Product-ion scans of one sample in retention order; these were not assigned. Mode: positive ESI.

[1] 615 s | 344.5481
vs 50-100%: 120.1482 233.0946 240.1619 300.3173 325.1402
s 15-50%: 102.1111 186.1938 205.1154 241.2296 251.0945 328.1672
m 4-15%: 185.0530 272.8352 317.0861

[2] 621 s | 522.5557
vs 50-100%: 184.0374 504.2991
s 15-50%: 505.3125
m 4-15%: 185.0528
w 0-4%: 506.3454

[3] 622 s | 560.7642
vs 50-100%: 184.0479
s 15-50%: 281.2557 295.1866 501.1487 515.3015 542.2593 543.2330 544.2030
m 4-15%: 323.1356 416.1105 434.1787 452.1408 524.3606 541.1738

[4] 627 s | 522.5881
vs 50-100%: 184.0474 504.3351
s 15-50%: 505.2694
m 4-15%: 185.0167 255.0972 495.3284 503.2965
w 0-4%: 264.1781 315.0411 407.0609 478.3592 496.2498 506.0908 506.4776

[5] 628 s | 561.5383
vs 50-100%: 295.2384 452.1750 542.2356 543.2208 544.1993 545.2064
s 15-50%: 184.0635 281.2136 323.2078 434.1649 453.1519 509.2123 524.1992 526.1832

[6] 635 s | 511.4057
vs 50-100%: 293.1110 337.1347 493.2090
s 15-50%: 152.0651 277.1310 328.2531 393.1514 451.2351 467.2707 479.2875 491.3066 492.2661 494.2851 495.2324

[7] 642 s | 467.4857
vs 50-100%: 179.0428 235.1171 236.1039 335.1258
s 15-50%: 194.9762 212.1445 221.1066 224.9225 233.0860 237.1326 239.0970 279.1053 349.1235 450.1418

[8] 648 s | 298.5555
vs 50-100%: 279.2670 280.0887
s 15-50%: 279.0491
m 4-15%: 261.1781 279.8661

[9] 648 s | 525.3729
vs 50-100%: 293.0685 407.1791
s 15-50%: 152.0215 294.0953 337.0889
m 4-15%: 181.0476 277.0411 279.0355 293.7997 295.0860 363.1587 393.0811 408.1941 421.1275

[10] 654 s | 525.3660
vs 50-100%: 293.0775
s 15-50%: 152.0016 294.0820 295.0982 337.1079 393.1288 421.2059
m 4-15%: 180.0537 181.0650 235.1073 361.1245 363.1339 379.0876 407.1696

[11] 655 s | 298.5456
vs 50-100%: 279.1939
s 15-50%: 180.0214 183.1237 279.9049
m 4-15%: 100.1007 109.0834 111.1157 155.1443 201.0843 201.9905 233.0844 243.1221 261.0941 278.1468

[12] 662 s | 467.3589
vs 50-100%: 236.1120
s 15-50%: 179.0164 221.0862 225.0038 235.0884 237.0882 279.0812 335.1349
m 4-15%: 177.0972 219.0282 321.1837 349.0917 355.0746 363.1768

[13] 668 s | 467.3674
vs 50-100%: 179.0443 235.0991 236.0804
s 15-50%: 221.0752 225.0185 237.0744 279.1389 321.1808
m 4-15%: 219.1368 283.1068 349.1913 355.0645 407.1147 421.1187

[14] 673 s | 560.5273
vs 50-100%: 542.2219 543.2122
s 15-50%: 295.2453 323.1951 452.1499 541.2261 544.2531
m 4-15%: 282.2498 353.0792 433.1201 434.0902 486.2203 515.3079 524.1796

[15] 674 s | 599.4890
vs 50-100%: 555.1981 581.2784 582.2802 583.2717
s 15-50%: 257.1088 405.2044 415.0894 449.1478 473.3150 518.3754 539.3383 556.2008 580.1503 580.5526

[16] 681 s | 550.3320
vs 50-100%: 236.0288 533.2124
s 15-50%: 293.0829 294.1013 534.2355
m 4-15%: 219.9400 237.0410 238.0118 295.1468 363.1056 393.1303 448.3950 504.3497 532.4530

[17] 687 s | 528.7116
vs 50-100%: 510.3543 511.3329
s 15-50%: 273.1030 509.3056 512.2595
m 4-15%: 154.1047 171.0898 255.1957 322.2123 323.2625 351.0357 483.3525 501.3789 513.2513

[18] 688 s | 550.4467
vs 50-100%: 533.2371
s 15-50%: 293.1059 534.2575
m 4-15%: 184.0077 236.0420 295.1371 393.2330 421.2334 531.2410 532.3053
w 0-4%: 293.8890 451.2431 522.3232 530.3025

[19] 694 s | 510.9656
vs 50-100%: 293.0944 421.1913
s 15-50%: 422.1882 493.2828
m 4-15%: 233.1237 294.0900 295.1372 423.2678 475.3313 494.3315
w 0-4%: 204.9967 296.1055 361.1207 449.2310

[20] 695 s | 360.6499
vs 50-100%: 268.2672
s 15-50%: 269.2871
m 4-15%: 301.1878 341.2407 343.1161
w 0-4%: 275.0530 298.2405 298.9973 302.1157 305.2411 320.9904 323.0837 342.0602 355.9922

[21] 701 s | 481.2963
vs 50-100%: 152.0329 293.0814 421.1502
s 15-50%: 181.0814 235.0907 294.0635 295.1466 407.1589
m 4-15%: 180.0259 265.9825 363.1337 393.1669 408.2086 422.1668

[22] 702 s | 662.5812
vs 50-100%: 336.1369 549.2122
s 15-50%: 218.0794 449.2442 550.3519
m 4-15%: 337.1231 354.2682 450.3029 467.2642 481.2343 545.3095 551.3214 590.2352 645.4708

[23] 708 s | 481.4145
vs 50-100%: 152.0291 293.0580 355.2207
s 15-50%: 180.0342 181.0366 283.1047 293.7249 294.0747 295.0719 407.1270 421.1529 465.1185
m 4-15%: 235.0623 361.1409

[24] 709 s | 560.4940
vs 50-100%: 264.0107 542.2173 543.2324
s 15-50%: 237.0081 281.2354 295.2579 420.2034 452.1726 497.2318 498.2527 515.2931 544.2189
m 4-15%: 421.1682 424.1000

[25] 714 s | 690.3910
vs 50-100%: 335.0948 672.2108
s 15-50%: 337.0451 546.1666 564.2256 673.2090 688.3090
m 4-15%: 224.9990 410.1508 547.1733 550.2193 568.2103 646.2185 674.1747

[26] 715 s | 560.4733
vs 50-100%: 420.1751 542.2423 543.2363
s 15-50%: 264.0306 281.1848 305.1447 335.2283 383.1698 424.1455 467.0095 469.0609 471.3698 501.2245 515.2345

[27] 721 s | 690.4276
vs 50-100%: 688.3177
m 4-15%: 371.2161 571.2598 654.3283 672.2866 673.2593
w 0-4%: 335.2056 372.2145 529.2558 564.2971 631.4068 643.1965 670.2829 671.2796

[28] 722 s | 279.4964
vs 50-100%: 109.1326 123.1293 135.1093 180.0425 243.1571 261.1868
s 15-50%: 151.1349 153.0806 161.1087 173.0858 179.0667 191.0816 209.0957 264.0939

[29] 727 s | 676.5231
vs 50-100%: 336.1516 350.1502 563.2644
s 15-50%: 337.1186 463.2487 549.2725 550.2642 564.2551
m 4-15%: 218.1258 232.0849 351.1487 354.1745 449.2485 464.2538

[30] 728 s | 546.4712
vs 50-100%: 323.1923 528.2078 529.2274
s 15-50%: 281.1763 295.2611 324.1837 420.2018 436.1460 510.1863 511.2634
m 4-15%: 297.2517 408.2034 438.1692 527.2325

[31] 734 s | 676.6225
vs 50-100%: 336.1124 563.2747
s 15-50%: 218.0699 255.0639 337.1420 350.1514 351.1546 449.1833 463.2126 481.1699 549.2485 564.3030 657.2592 659.3754

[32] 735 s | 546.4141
vs 50-100%: 526.3379 527.2362 528.2626 529.2388
s 15-50%: 295.1937 323.1916 335.1909 420.2005 487.3151 510.2610 511.2425
m 4-15%: 281.2133 437.1539 501.2321

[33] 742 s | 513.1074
vs 50-100%: 233.0867 495.3012 511.2274
s 15-50%: 205.0961 477.2927 496.3278
m 4-15%: 234.1110 261.2485 355.1679 369.2259 397.2715 478.2555 493.2945 497.2694

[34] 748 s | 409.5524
vs 50-100%: 211.1207 269.1434
s 15-50%: 270.1617 391.2557
m 4-15%: 159.0802 212.0920 213.1270 225.0666 227.0900 241.0798 251.0968 267.1291 285.2108 307.1995

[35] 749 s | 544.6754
vs 50-100%: 434.1890 526.2410
s 15-50%: 435.1409 436.1898 527.2051
m 4-15%: 281.2161 295.1982 323.1988 375.1856 393.2378 508.2567 509.2080 525.1824 528.1808

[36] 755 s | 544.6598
vs 50-100%: 434.1494 526.2078
s 15-50%: 435.1830 436.2137 527.2164
m 4-15%: 281.2419 323.2068 347.1054 363.1797 364.1128 375.1889 422.1400 498.2044 509.2699

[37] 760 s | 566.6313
vs 50-100%: 548.2052
s 15-50%: 549.1953
m 4-15%: 372.4135 531.2346 532.2550 550.2068
w 0-4%: 238.9467 256.0010 442.1800 524.2479 538.2064 547.3766

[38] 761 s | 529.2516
vs 50-100%: 236.1133 469.2884
s 15-50%: 179.0176 207.0612 221.0803 323.2370 333.1740 365.2607 510.2260 511.2232
m 4-15%: 197.1270 317.1672 470.1709 512.2138

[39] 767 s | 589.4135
vs 50-100%: 335.1721 423.1974 529.3145
s 15-50%: 293.1186 295.0795 311.1223 363.1997 424.1935 511.3213 530.3245
m 4-15%: 181.0542 294.0584 336.1882 571.3117

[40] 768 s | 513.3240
vs 50-100%: 495.2946
s 15-50%: 233.0917 496.2905 497.3135
m 4-15%: 205.0468 511.2483
w 0-4%: 477.2773

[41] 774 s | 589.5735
vs 50-100%: 529.2896
s 15-50%: 293.0824 294.0012 335.1708 411.3215 423.1960 530.2598
m 4-15%: 295.0921 311.1273 336.1435 363.2176 511.2485 553.3585 571.3014

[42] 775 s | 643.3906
vs 50-100%: 537.2369 597.2319 599.2689 623.3315 624.1514 625.4252 626.3479
s 15-50%: 293.1338 361.0321 375.2301 514.4558 531.2786 624.4344 627.4078

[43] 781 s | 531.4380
vs 50-100%: 236.1391 335.2181 365.2132 471.3385
s 15-50%: 179.0797 235.1116 237.1635 253.1391 305.1575 317.2345 336.1954 366.2062 453.3554 472.3478

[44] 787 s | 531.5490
vs 50-100%: 236.0709 335.1754 365.1726 471.3167
s 15-50%: 235.0583 253.1513 305.1373 472.3196
m 4-15%: 207.1000 237.1166 336.1699 366.2379 453.2746 513.2791

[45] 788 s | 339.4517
vs 50-100%: 321.2730
s 15-50%: 303.3346 322.2910
m 4-15%: 157.0755 163.1342 185.0727 195.2228 199.2056 213.1458 227.1340 241.1674 255.2195 269.1864 283.1801

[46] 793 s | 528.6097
vs 50-100%: 323.2336 418.1735
s 15-50%: 297.1787 392.1228 419.1931 420.1899
m 4-15%: 239.0780 281.1958 305.1554 324.2003 393.2346 421.2447 510.2841 511.2184

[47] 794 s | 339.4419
vs 50-100%: 321.2803
s 15-50%: 303.3442
m 4-15%: 139.0337 163.1273 171.0672 185.0506 199.0714 213.1367 227.1307 241.1868 247.2246 255.2285 269.1259 322.2906

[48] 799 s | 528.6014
vs 50-100%: 323.2423 418.1505
s 15-50%: 297.2435 324.2351 392.1800 419.1287 420.2180
m 4-15%: 281.1977 295.2709 305.1924 406.1698 421.2074 510.2682 511.2810

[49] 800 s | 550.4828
vs 50-100%: 533.2426
s 15-50%: 530.2814 531.2972 532.3891 534.2773
m 4-15%: 236.1043 281.2145 292.2949 309.2731 310.2623 419.3153 438.2095 512.5027 513.1959

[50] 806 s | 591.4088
vs 50-100%: 423.1844
s 15-50%: 293.0737 294.0211 311.0852 337.2413 363.2067 531.3157
m 4-15%: 266.0446 295.0661 338.1894 364.2224 424.1842 532.2837 572.3347

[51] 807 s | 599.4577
vs 50-100%: 555.2859 581.3528 582.3520
s 15-50%: 449.2056 467.2687 473.2462 483.4034 487.1566 513.2972 543.4227 565.2462 566.4617 580.3368 584.8658

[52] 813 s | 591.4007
vs 50-100%: 293.1472 293.9890 311.1227 337.2116 423.2044 531.3285 571.3103 573.4048
s 15-50%: 180.0786 235.1332 295.1219 363.1738 572.4248 589.3685

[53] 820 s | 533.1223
vs 50-100%: 236.1199 365.1750
s 15-50%: 235.0671 237.1065 253.1081 305.1758 337.2308 473.3110
m 4-15%: 221.0525 251.0619 319.1791 366.2387 474.3416 513.3006

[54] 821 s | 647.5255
vs 50-100%: 527.3567
s 15-50%: 377.2295 441.2612 442.2302 528.3333 591.3810
m 4-15%: 291.0869 293.1724 329.0881 385.2233 567.3947 592.3039 611.3563 629.3890

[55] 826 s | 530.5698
vs 50-100%: 281.2151 323.2058 512.2769 513.2708
s 15-50%: 297.2526 305.2590 404.2569 405.1888 422.1986 494.3185 495.2677 514.2600
m 4-15%: 324.2366 406.1892

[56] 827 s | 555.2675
vs 50-100%: 273.0632
s 15-50%: 197.1470 222.0827 283.2029 314.1001 378.7407 511.2005 515.7505 519.3264 519.4822 535.2450 536.4315 537.3751 538.5040

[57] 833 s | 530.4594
vs 50-100%: 281.2106 323.2486 512.3007 513.2715
s 15-50%: 282.1920 295.1263 297.1847 324.2080 361.1978 363.1713 422.2715 494.2014 495.2763 514.2407

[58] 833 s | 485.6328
vs 50-100%: 255.0137 465.3611 475.4645
s 15-50%: 197.0206 256.0789 302.1469 305.1633 355.2713 399.1733 402.0219 405.1520 441.2227 466.1880 468.3937

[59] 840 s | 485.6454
vs 50-100%: 285.1381 305.1269 313.2401 413.3495 440.3618 441.2753 448.5071 455.0846 466.2503 467.3799 470.8708
s 15-50%: 304.2787 428.4896 454.1198

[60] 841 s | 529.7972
vs 50-100%: 281.2112 418.1966 511.2705 512.3086 513.2711
s 15-50%: 297.2583 323.2151 406.2467 407.1678 420.1098 483.2726 485.2991 495.1859 514.2778

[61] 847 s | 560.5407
vs 50-100%: 281.2123 510.2202 511.2541 528.2651 542.2645
s 15-50%: 282.2042 323.2667 404.2283 492.2242 493.3169 512.2435 529.1714 543.3076
m 4-15%: 279.1872

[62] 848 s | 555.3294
vs 50-100%: 296.3183 297.2749
s 15-50%: 221.0127 282.1828 298.2990 300.1999 301.2399 456.3325 511.2429 535.3806 537.3730 538.4160
m 4-15%: 283.2276 371.0348

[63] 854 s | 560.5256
vs 50-100%: 510.2366 511.1654 528.2103 529.3267 541.1826 542.4096 543.2526
s 15-50%: 281.1828 493.2688 501.3001 512.3293 514.3865 543.4612 544.3295

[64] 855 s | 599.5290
vs 50-100%: 555.2860 566.2451
s 15-50%: 441.9988 511.2727 515.3568 523.3927 527.3837 535.1936 537.2731 543.4430 555.0856 561.2472 580.3942 581.4748

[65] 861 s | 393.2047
vs 50-100%: 149.0118
s 15-50%: 167.0208 268.1262 279.0848 281.1132
m 4-15%: 113.0870 150.0947 260.1908 260.7117 267.1625 269.1838 280.1383 335.2135 375.3029

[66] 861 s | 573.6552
vs 50-100%: 274.1310 377.2299
s 15-50%: 275.1061 293.0887 378.2939 479.4842 480.5287 537.3562 538.3138 555.3706 556.3983
m 4-15%: 296.1197 393.3300 557.3749

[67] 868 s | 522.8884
vs 50-100%: 270.3039 298.3556
s 15-50%: 299.3529
m 4-15%: 268.3330 271.3091 296.3297

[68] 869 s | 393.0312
vs 50-100%: 148.9894 279.0879
s 15-50%: 167.0083 268.1267 278.7779 375.2090
m 4-15%: 171.0759 260.8002 265.1122 267.1256 275.1551 281.1497 333.2584 373.3076

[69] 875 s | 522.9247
vs 50-100%: 270.3238 298.3430
s 15-50%: 271.2604 299.3184 465.2868
m 4-15%: 255.0536 296.2434 297.2243 461.3020 462.3987 504.4474 506.3398 507.2970
w 0-4%: 335.2339

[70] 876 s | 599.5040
vs 50-100%: 313.1089 371.1912 582.5306
s 15-50%: 329.1502 372.2512 432.3082 543.5263 555.2097 580.5757 581.2355
m 4-15%: 314.1331 525.3374 556.2683 580.3136

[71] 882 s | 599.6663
vs 50-100%: 432.2712 555.1829 582.6154
s 15-50%: 371.1067 433.2560 467.1473 493.2172 506.6114 525.3561 527.3107 556.2140 581.3254 583.4305
m 4-15%: 449.2345

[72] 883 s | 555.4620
vs 50-100%: 298.2672 511.2046
s 15-50%: 216.1469 271.0872 300.2284 313.1059 315.1978 327.1832 371.2247 509.4349 512.1733 536.5425 537.2203 538.4226

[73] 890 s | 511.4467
vs 50-100%: 255.1071
m 4-15%: 197.0954 253.0360 256.0935 283.1910 327.0932 467.1630 491.3012 493.2938
w 0-4%: 151.9632 213.0148 361.1866 408.4236 428.1781

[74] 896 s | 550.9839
vs 50-100%: 298.3686
s 15-50%: 533.2131 535.3030
m 4-15%: 287.1163 299.3424 463.2467 465.2899 505.3422 534.2449
w 0-4%: 237.1508 393.2439 425.1458 467.1751 506.4380

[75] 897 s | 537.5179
vs 50-100%: 255.1295
m 4-15%: 197.0536 213.2067 256.1326 491.1368 491.3927
w 0-4%: 198.0634 239.0874 479.3843

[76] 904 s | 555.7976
vs 50-100%: 273.0527 405.1547 408.0104 493.2457 511.2109 512.2890 521.4557 537.3284
s 15-50%: 361.1360 423.2690 509.3637 536.4934 538.2610 539.3285

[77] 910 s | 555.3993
vs 50-100%: 408.0211 511.2379 521.3701
s 15-50%: 233.1155 371.1153 379.2298 441.3343 453.0656 467.2388 468.1444 471.1584 473.3967 493.1262 512.1659

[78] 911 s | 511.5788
vs 50-100%: 283.1293 327.1329 467.2058
s 15-50%: 259.0488 283.3000 423.2401 465.3232 477.3728 492.2342 493.1816 493.3911 495.4283
m 4-15%: 303.0218 449.2489

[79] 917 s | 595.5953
vs 50-100%: 313.1897
s 15-50%: 255.1408
m 4-15%: 271.1204 314.1651 509.2172 577.2225
w 0-4%: 256.1170 315.0858 511.1327 578.2842

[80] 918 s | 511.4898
vs 50-100%: 283.1248 327.1415 467.3108 495.3094
s 15-50%: 255.0963 259.0643 377.2330 423.1136 466.3336 468.1583 471.1721 477.4212 491.4260 493.1497

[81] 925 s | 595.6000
vs 50-100%: 313.1826
s 15-50%: 255.1370 271.1264 577.2349
m 4-15%: 213.0510 256.2157 314.1986 315.1471 317.1754 331.1552 469.1534 509.2758 511.1550 578.1489

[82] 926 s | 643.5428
vs 50-100%: 431.3045 583.3507 585.3259 599.2282 613.4055
s 15-50%: 400.2163 432.3171 525.3655 553.3243 555.3705 584.3162 586.3409 614.3121 641.3408

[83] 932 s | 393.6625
vs 50-100%: 268.1620
s 15-50%: 267.1857 269.1548
m 4-15%: 199.1098 211.1315 213.1232 251.1675 253.1407 270.1746 283.2323 309.1872 335.2369 375.2707
w 0-4%: 291.1948

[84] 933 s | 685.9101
vs 50-100%: 419.2405 599.2048 667.3973
s 15-50%: 361.1392 387.0532 467.2406 491.3024 598.2406 600.1802 625.2032 629.1161 634.8192 643.2355 684.2405

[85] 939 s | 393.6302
vs 50-100%: 268.1509
s 15-50%: 267.1049 269.1507
m 4-15%: 134.0978 199.1163 211.1515 251.1720 253.0828 309.1891 323.2343 335.2729 336.2755 375.2460
w 0-4%: 291.2617

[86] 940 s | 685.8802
vs 50-100%: 599.1399
s 15-50%: 243.1156 347.0144 428.8222 429.1124 432.3082 435.2414 570.8031 581.3350 599.2939 616.5408 643.1716 667.3177 684.3350

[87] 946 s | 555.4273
vs 50-100%: 511.2043
s 15-50%: 313.1440 371.1201 449.1674 468.2307 493.3053 512.2313 536.4733 537.3335 539.3348
m 4-15%: 222.0131 327.2189 409.1146 535.4169

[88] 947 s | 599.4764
vs 50-100%: 317.1488 555.2432
s 15-50%: 318.2169 449.1776 511.2080 556.1371 595.2811 597.4139
m 4-15%: 349.2055 415.2104 493.2567 552.2653 581.2679 595.5125

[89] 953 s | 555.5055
vs 50-100%: 511.2240
s 15-50%: 222.1174 346.4283 371.1747 379.0691 408.0194 423.1688 467.1722 494.2034 509.3512 512.2944 537.2512 537.4929 539.3450

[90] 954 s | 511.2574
vs 50-100%: 283.1044 327.1697 465.2040 467.2292
s 15-50%: 254.1200 317.0637 423.1069 449.1689 468.2220 492.3159 493.1660 495.3240 507.3391 509.1756

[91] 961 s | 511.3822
vs 50-100%: 283.1235 327.1109 467.2486 495.2898
s 15-50%: 177.1673 303.1096 325.1874 383.0219 423.3494 450.2489 466.3513 468.2691 492.3881 493.1600

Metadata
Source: Fungi
Instrument: amaZon X
Preparation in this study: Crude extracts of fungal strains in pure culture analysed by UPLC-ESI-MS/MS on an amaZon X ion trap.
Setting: root endosphere isolate
Material: crude extract of pure fungal culture
Method: UPLC-ESI-MS/MS, amaZon X
Study: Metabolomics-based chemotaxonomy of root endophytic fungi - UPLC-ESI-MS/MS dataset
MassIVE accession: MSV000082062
